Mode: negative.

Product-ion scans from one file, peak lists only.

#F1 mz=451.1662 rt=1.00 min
strong [15-100%]: m/z 162.0249 / 289.1788 / 419.1779
weak [0-15%]: m/z 61.9902 / 163.0355 / 277.1833

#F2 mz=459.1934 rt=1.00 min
strong [15-100%]: m/z 44.9989
weak [0-15%]: m/z 59.0166 / 61.9891 / 85.0314

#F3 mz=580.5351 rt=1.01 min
strong [15-100%]: m/z 212.2009 / 309.3156 / 327.2962 / 354.3343 / 355.3174 / 380.3464 / 532.4889 / 532.5083 / 552.5100 / 562.5110

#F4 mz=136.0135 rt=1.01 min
strong [15-100%]: m/z 41.9972 / 61.9853 / 79.9585 / 100.9329 / 109.9391

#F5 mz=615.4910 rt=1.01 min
strong [15-100%]: m/z 61.9866

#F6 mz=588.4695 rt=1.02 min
strong [15-100%]: m/z 61.9856 / 552.4869
weak [0-15%]: m/z 528.4690 / 588.4658

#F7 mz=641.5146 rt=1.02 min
strong [15-100%]: m/z 61.9865 / 581.5341
weak [0-15%]: m/z 552.5045

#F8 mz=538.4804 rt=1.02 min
strong [15-100%]: m/z 538.4828
weak [0-15%]: m/z 242.2137 / 267.2658 / 312.2897 / 313.2698 / 338.2897 / 338.2974 / 354.2904 / 490.4531 / 508.4659

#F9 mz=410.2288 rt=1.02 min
strong [15-100%]: m/z 410.2273
weak [0-15%]: m/z 79.9572 / 106.9788 / 325.1756 / 349.1222 / 350.1427

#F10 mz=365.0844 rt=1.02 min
strong [15-100%]: m/z 163.0354
weak [0-15%]: m/z 59.0155 / 162.0266 / 283.2684 / 324.0448

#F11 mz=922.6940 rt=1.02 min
strong [15-100%]: m/z 253.2211 / 552.5048 / 552.5212 / 919.7797
weak [0-15%]: m/z 546.6174 / 565.8984

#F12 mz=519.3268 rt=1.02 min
strong [15-100%]: m/z 59.0118
weak [0-15%]: m/z 351.2672 / 425.2990 / 459.3018
